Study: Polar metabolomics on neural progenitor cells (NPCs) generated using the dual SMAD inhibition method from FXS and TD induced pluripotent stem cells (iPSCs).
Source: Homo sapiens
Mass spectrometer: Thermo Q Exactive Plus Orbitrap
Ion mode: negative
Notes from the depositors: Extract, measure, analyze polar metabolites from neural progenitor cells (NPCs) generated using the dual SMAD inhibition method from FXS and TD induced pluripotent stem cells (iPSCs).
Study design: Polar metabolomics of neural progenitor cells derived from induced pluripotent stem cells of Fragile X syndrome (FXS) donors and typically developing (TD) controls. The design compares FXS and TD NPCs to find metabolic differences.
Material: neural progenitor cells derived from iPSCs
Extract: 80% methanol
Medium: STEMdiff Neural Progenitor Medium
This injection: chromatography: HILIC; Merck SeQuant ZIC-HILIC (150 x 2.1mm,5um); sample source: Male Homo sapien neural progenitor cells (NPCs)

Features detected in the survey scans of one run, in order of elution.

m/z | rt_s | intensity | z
175.025 | 786 | 1.5e5 | -
221.104 | 786 | 1.5e5 | -
262.095 | 786 | 1.5e5 | -
174.030 | 786 | 1.4e5 | -
185.111 | 786 | 1.4e5 | -
214.109 | 786 | 1.4e5 | -
369.198 | 787 | 9.3e5 | 1
391.180 | 787 | 1.8e5 | 1
195.085 | 788 | 1.3e6 | -
271.081 | 788 | 3.5e5 | -
347.216 | 788 | 2.3e5 | 1
192.041 | 788 | 1.6e5 | -
197.057 | 788 | 1.5e5 | -
445.193 | 788 | 1.5e5 | 1
145.061 | 789 | 1.7e5 | -
229.062 | 789 | 1.5e5 | -
169.097 | 791 | 2.3e5 | -
119.060 | 792 | 4.9e5 | -
253.084 | 792 | 2.5e5 | -
257.116 | 792 | 2.2e5 | -
223.073 | 792 | 2.2e5 | -
186.066 | 792 | 2.0e5 | -
106.043 | 792 | 1.8e5 | -
192.052 | 792 | 1.5e5 | -
187.081 | 792 | 1.4e5 | -
226.109 | 792 | 1.4e5 | -
315.045 | 796 | 2.3e5 | -
92.013 | 796 | 1.6e5 | -
123.066 | 796 | 1.5e5 | -
152.082 | 802 | 1.8e5 | -
122.043 | 802 | 1.6e5 | -
165.029 | 802 | 1.4e5 | -
116.927 | 803 | 9.8e5 | -
176.082 | 803 | 3.3e5 | -
79.029 | 803 | 3.2e5 | -
121.003 | 803 | 2.0e5 | -
195.905 | 803 | 1.8e5 | -
85.003 | 803 | 1.8e5 | -
87.019 | 803 | 1.6e5 | -
201.041 | 803 | 1.5e5 | -
133.039 | 805 | 9.9e5 | -
146.071 | 805 | 9.6e5 | -
138.030 | 805 | 9.2e5 | -
214.073 | 805 | 9.0e5 | -
117.019 | 805 | 7.3e5 | -
179.056 | 805 | 6.8e5 | -
200.057 | 805 | 5.4e5 | -
135.019 | 805 | 5.3e5 | -
183.067 | 805 | 5.2e5 | -
203.093 | 805 | 4.9e5 | -
115.014 | 805 | 4.7e5 | -
156.056 | 805 | 4.6e5 | -
149.034 | 805 | 4.4e5 | -
217.073 | 805 | 4.2e5 | -
176.057 | 805 | 4.1e5 | -
243.100 | 805 | 4.1e5 | -
169.051 | 805 | 4.0e5 | -
219.088 | 805 | 3.9e5 | -
123.030 | 805 | 3.9e5 | -
190.061 | 805 | 3.6e5 | -
155.035 | 805 | 3.3e5 | -
239.105 | 805 | 3.3e5 | -
242.105 | 805 | 3.3e5 | -
212.057 | 805 | 3.2e5 | -
188.093 | 805 | 2.9e5 | -
215.093 | 805 | 2.9e5 | -
194.056 | 805 | 2.7e5 | -
139.014 | 805 | 2.7e5 | -
187.073 | 805 | 2.6e5 | -
119.035 | 805 | 2.6e5 | -
206.068 | 805 | 2.5e5 | -
258.100 | 805 | 2.4e5 | -
227.105 | 805 | 2.3e5 | -
216.052 | 805 | 2.2e5 | -
186.066 | 805 | 2.2e5 | -
176.065 | 805 | 2.1e5 | -
106.036 | 805 | 2.1e5 | -
163.050 | 805 | 2.0e5 | -
272.883 | 805 | 2.0e5 | -
166.025 | 805 | 1.9e5 | -
188.046 | 805 | 1.9e5 | -
197.082 | 805 | 1.9e5 | -
154.025 | 805 | 1.9e5 | -
92.013 | 805 | 1.9e5 | -
188.082 | 805 | 1.8e5 | -
119.043 | 805 | 1.8e5 | -
186.041 | 805 | 1.8e5 | -
99.055 | 805 | 1.8e5 | -
192.041 | 805 | 1.8e5 | -
85.039 | 805 | 1.8e5 | -
151.069 | 805 | 1.7e5 | -
219.052 | 805 | 1.7e5 | -
192.088 | 805 | 1.7e5 | -
202.062 | 805 | 1.7e5 | -
165.066 | 805 | 1.5e5 | -
179.093 | 805 | 1.5e5 | -
238.073 | 805 | 1.5e5 | -
171.030 | 805 | 1.4e5 | -
136.961 | 805 | 1.4e5 | -
229.084 | 805 | 3.9e5 | -
147.030 | 806 | 6.2e5 | -
213.089 | 806 | 5.7e5 | -
212.093 | 806 | 4.5e5 | -
108.032 | 806 | 2.2e5 | -
106.043 | 806 | 2.0e5 | -
162.041 | 806 | 1.7e5 | -
189.089 | 806 | 1.4e5 | -
194.905 | 808 | 9.9e5 | -
121.059 | 809 | 1.8e5 | -
83.032 | 809 | 1.4e5 | -
93.027 | 809 | 1.4e5 | -
122.054 | 811 | 1.6e5 | -
190.081 | 811 | 1.5e5 | -
100.998 | 812 | 2.3e5 | -
192.066 | 812 | 1.9e5 | -
174.030 | 812 | 1.7e5 | -
164.071 | 812 | 1.4e5 | -
230.104 | 813 | 4.3e5 | -
192.077 | 813 | 3.2e5 | -
117.044 | 813 | 2.9e5 | -
220.083 | 813 | 2.8e5 | -
267.100 | 813 | 2.5e5 | 1
215.057 | 813 | 2.4e5 | -
207.052 | 813 | 2.3e5 | -
134.054 | 813 | 1.8e5 | -
256.084 | 813 | 1.7e5 | -
131.060 | 813 | 1.6e5 | -
268.095 | 813 | 1.6e5 | -
188.065 | 813 | 1.6e5 | -
222.078 | 813 | 1.6e5 | -
285.111 | 813 | 1.5e5 | -
148.014 | 813 | 1.5e5 | -
223.083 | 813 | 1.4e5 | -
71.012 | 815 | 1.4e5 | -
112.936 | 818 | 7.4e5 | -
117.020 | 819 | 5.0e5 | -
166.025 | 832 | 1.6e5 | -
85.039 | 834 | 1.5e5 | -
192.041 | 835 | 1.6e5 | -
142.061 | 835 | 1.6e5 | -
149.071 | 835 | 1.5e5 | -
74.992 | 836 | 5.5e5 | -
174.041 | 836 | 2.7e5 | -
167.045 | 836 | 2.7e5 | -
273.111 | 836 | 2.2e5 | -
149.082 | 836 | 2.2e5 | -
209.067 | 836 | 2.0e5 | -
121.003 | 836 | 2.0e5 | -
197.057 | 836 | 1.8e5 | -
174.030 | 836 | 1.6e5 | -
131.043 | 836 | 1.6e5 | -
260.115 | 836 | 1.5e5 | -
148.070 | 836 | 1.4e5 | -
171.030 | 836 | 1.4e5 | -
119.043 | 836 | 1.4e5 | -
112.003 | 838 | 2.0e5 | -
106.043 | 838 | 2.0e5 | -
117.019 | 839 | 5.6e5 | -
107.060 | 839 | 1.8e5 | -
121.059 | 839 | 1.6e5 | -
106.043 | 839 | 1.6e5 | -
188.082 | 839 | 1.4e5 | -
136.948 | 842 | 2.9e5 | -
176.941 | 844 | 2.9e5 | -
117.019 | 845 | 7.1e5 | -
76.003 | 845 | 4.1e5 | -
94.003 | 846 | 1.1e6 | -
98.035 | 846 | 6.4e5 | -
85.003 | 846 | 2.3e5 | -
165.029 | 846 | 1.8e5 | -
219.052 | 846 | 1.5e5 | -
206.056 | 846 | 1.5e5 | -
189.089 | 846 | 1.4e5 | -
220.101 | 851 | 1.6e5 | -
117.019 | 852 | 7.7e5 | -
84.019 | 852 | 5.3e5 | -
76.987 | 852 | 3.7e5 | -
109.003 | 852 | 2.9e5 | -
143.045 | 852 | 1.6e5 | -
83.032 | 852 | 1.6e5 | -
96.019 | 852 | 1.6e5 | -
93.027 | 852 | 1.5e5 | -
171.030 | 852 | 1.4e5 | -
84.044 | 852 | 1.4e5 | -
117.019 | 857 | 4.6e5 | -
117.019 | 862 | 4.8e5 | -
113.023 | 862 | 1.6e5 | -
160.062 | 864 | 5.7e5 | -
131.043 | 864 | 1.8e5 | -
152.082 | 864 | 1.6e5 | -
145.040 | 864 | 1.5e5 | -
111.019 | 867 | 1.3e6 | -
146.035 | 867 | 1.2e6 | -
166.061 | 867 | 1.2e6 | -
177.077 | 867 | 1.2e6 | -
164.045 | 867 | 1.2e6 | -
172.062 | 867 | 1.2e6 | 1
152.045 | 867 | 1.2e6 | -
144.056 | 867 | 1.1e6 | -
198.078 | 867 | 1.1e6 | -
150.030 | 867 | 1.1e6 | -
138.066 | 867 | 1.1e6 | -
216.088 | 867 | 1.0e6 | -
123.019 | 867 | 1.0e6 | -
190.073 | 867 | 1.0e6 | -
140.045 | 867 | 9.4e5 | -
201.077 | 867 | 9.4e5 | -
114.018 | 867 | 9.2e5 | -
191.057 | 867 | 8.9e5 | -
178.061 | 867 | 8.9e5 | -
135.055 | 867 | 8.5e5 | -
188.057 | 867 | 8.1e5 | -
120.019 | 867 | 8.0e5 | -
228.089 | 867 | 7.9e5 | -
158.046 | 867 | 7.9e5 | -
135.030 | 867 | 7.8e5 | -
184.062 | 867 | 7.4e5 | -
151.050 | 867 | 7.3e5 | -
174.066 | 867 | 7.3e5 | -
205.072 | 867 | 7.3e5 | -
193.072 | 867 | 7.3e5 | -
147.030 | 867 | 7.1e5 | -
117.019 | 867 | 7.1e5 | -
161.082 | 867 | 6.5e5 | -
225.089 | 867 | 6.3e5 | -
203.057 | 867 | 6.3e5 | -
176.046 | 867 | 6.3e5 | -
200.057 | 867 | 6.2e5 | -
210.078 | 867 | 6.1e5 | -
200.093 | 867 | 6.0e5 | -
165.077 | 867 | 6.0e5 | -
174.077 | 867 | 5.8e5 | -
185.082 | 867 | 5.7e5 | -
199.062 | 867 | 5.6e5 | -
158.035 | 867 | 5.6e5 | -
177.041 | 867 | 5.3e5 | -
151.061 | 867 | 5.3e5 | -
76.003 | 867 | 5.3e5 | -
164.082 | 867 | 5.2e5 | -
196.062 | 867 | 5.2e5 | -
162.077 | 867 | 5.2e5 | -
241.084 | 867 | 5.2e5 | -
191.093 | 867 | 4.9e5 | -
159.030 | 867 | 4.9e5 | -
204.088 | 867 | 4.8e5 | -
190.061 | 867 | 4.8e5 | -
165.041 | 867 | 4.7e5 | -
162.030 | 867 | 4.6e5 | -
182.056 | 867 | 4.6e5 | -
89.013 | 867 | 4.6e5 | -
115.014 | 867 | 4.6e5 | -
141.029 | 867 | 4.5e5 | -
176.057 | 867 | 4.5e5 | -
232.084 | 867 | 4.5e5 | 1
100.003 | 867 | 4.5e5 | -
226.073 | 867 | 4.5e5 | 1
218.068 | 867 | 4.4e5 | -
168.040 | 867 | 4.4e5 | -
155.035 | 867 | 4.3e5 | -
255.100 | 867 | 4.3e5 | -
180.077 | 867 | 4.2e5 | -
211.073 | 867 | 4.1e5 | -
142.040 | 867 | 4.0e5 | -
169.051 | 867 | 4.0e5 | -
199.073 | 867 | 3.9e5 | -
180.040 | 867 | 3.7e5 | -
158.071 | 867 | 3.6e5 | -
143.035 | 867 | 3.6e5 | -
230.068 | 867 | 3.6e5 | -
240.089 | 867 | 3.6e5 | -
189.041 | 867 | 3.5e5 | -
246.100 | 867 | 3.5e5 | -
237.089 | 867 | 3.5e5 | -
155.045 | 867 | 3.5e5 | -
207.088 | 867 | 3.3e5 | -
213.078 | 867 | 3.3e5 | -
244.084 | 867 | 3.3e5 | -
129.029 | 867 | 3.2e5 | -
167.056 | 867 | 3.1e5 | -
76.987 | 867 | 3.0e5 | -
215.068 | 867 | 3.0e5 | -
227.068 | 867 | 2.9e5 | -
170.046 | 867 | 2.9e5 | -
126.018 | 867 | 2.9e5 | -
164.057 | 867 | 2.8e5 | -
216.052 | 867 | 2.8e5 | -
174.041 | 867 | 2.8e5 | -
156.040 | 867 | 2.8e5 | -
207.052 | 867 | 2.7e5 | -
218.104 | 867 | 2.7e5 | -
115.029 | 867 | 2.7e5 | -
259.095 | 867 | 2.7e5 | -
119.035 | 867 | 2.6e5 | -
269.116 | 867 | 2.6e5 | 1
112.003 | 867 | 2.5e5 | -
127.014 | 867 | 2.5e5 | -
187.073 | 867 | 2.5e5 | -
85.003 | 867 | 2.5e5 | -
146.046 | 867 | 2.4e5 | -
178.072 | 867 | 2.4e5 | -
271.095 | 867 | 2.4e5 | -
231.088 | 867 | 2.4e5 | -
144.019 | 867 | 2.4e5 | -
123.066 | 867 | 2.3e5 | -
224.094 | 867 | 2.3e5 | -
215.057 | 867 | 2.3e5 | -
201.089 | 867 | 2.3e5 | -
251.105 | 867 | 2.3e5 | -
195.051 | 867 | 2.3e5 | -
197.082 | 867 | 2.3e5 | -
139.061 | 867 | 2.3e5 | -
252.100 | 867 | 2.3e5 | -
204.052 | 867 | 2.2e5 | -
239.068 | 867 | 2.2e5 | -
242.068 | 867 | 2.1e5 | -
209.067 | 867 | 2.1e5 | -
143.045 | 867 | 2.0e5 | -
234.099 | 867 | 2.0e5 | -
231.100 | 867 | 2.0e5 | -
217.084 | 867 | 1.9e5 | -
254.105 | 867 | 1.9e5 | -
245.079 | 867 | 1.9e5 | -
188.046 | 867 | 1.9e5 | -
192.088 | 867 | 1.8e5 | -
192.052 | 867 | 1.8e5 | -
229.073 | 867 | 1.8e5 | -
174.030 | 867 | 1.7e5 | -
170.071 | 867 | 1.7e5 | -
198.041 | 867 | 1.7e5 | -
214.109 | 867 | 1.6e5 | -
283.095 | 867 | 1.6e5 | -
142.061 | 867 | 1.6e5 | -
247.084 | 867 | 1.6e5 | -
141.019 | 867 | 1.6e5 | -
280.095 | 867 | 1.6e5 | -
233.068 | 867 | 1.6e5 | -
181.051 | 867 | 1.6e5 | -
195.067 | 867 | 1.6e5 | -
296.127 | 867 | 1.6e5 | -
201.041 | 867 | 1.5e5 | -
226.084 | 867 | 1.5e5 | -
250.094 | 867 | 1.5e5 | -
294.111 | 867 | 1.4e5 | -
281.116 | 867 | 1.4e5 | -
125.054 | 867 | 1.4e5 | -
124.058 | 867 | 1.4e5 | -
153.041 | 867 | 1.4e5 | -
282.111 | 867 | 1.8e5 | -
248.079 | 867 | 1.6e5 | -
220.083 | 868 | 2.8e5 | -
117.019 | 871 | 6.0e5 | -
72.992 | 871 | 2.9e5 | -
109.003 | 871 | 2.6e5 | -
125.071 | 871 | 1.7e5 | -
71.012 | 871 | 1.5e5 | -
137.046 | 872 | 6.1e5 | -
84.019 | 872 | 4.3e5 | -
104.024 | 872 | 4.3e5 | -
124.014 | 872 | 2.8e5 | -
178.072 | 872 | 2.6e5 | -
137.054 | 872 | 2.4e5 | -
135.038 | 872 | 2.3e5 | -
108.032 | 872 | 2.3e5 | -
103.039 | 872 | 1.6e5 | -
93.019 | 872 | 1.4e5 | -
100.998 | 872 | 1.4e5 | -
87.019 | 877 | 1.6e5 | -
117.019 | 878 | 4.7e5 | -
311.169 | 878 | 3.8e5 | 1
221.068 | 878 | 2.4e5 | -
297.153 | 878 | 2.0e5 | -
106.043 | 878 | 1.9e5 | -
149.071 | 878 | 1.5e5 | -
187.098 | 878 | 1.4e5 | -
325.185 | 878 | 5.5e5 | 1
265.148 | 878 | 3.1e5 | 1
121.003 | 881 | 1.5e5 | -
198.953 | 882 | 2.0e5 | -
83.032 | 882 | 1.5e5 | -
97.003 | 884 | 4.2e5 | -
94.003 | 887 | 1.1e6 | -
117.019 | 887 | 7.2e5 | -
220.083 | 887 | 3.1e5 | -
85.039 | 887 | 1.9e5 | -
175.025 | 887 | 1.8e5 | -
163.025 | 887 | 1.7e5 | -
192.041 | 887 | 1.6e5 | -
153.041 | 887 | 1.5e5 | -
117.019 | 894 | 7.5e5 | -
172.051 | 894 | 5.0e5 | -
143.035 | 894 | 3.7e5 | -
119.035 | 894 | 2.9e5 | -
220.083 | 894 | 2.5e5 | -
132.038 | 894 | 2.4e5 | -
174.030 | 894 | 2.3e5 | -
206.068 | 894 | 2.3e5 | -
92.013 | 894 | 1.8e5 | -
201.041 | 894 | 1.8e5 | -
121.003 | 894 | 1.6e5 | -
195.051 | 894 | 1.6e5 | -
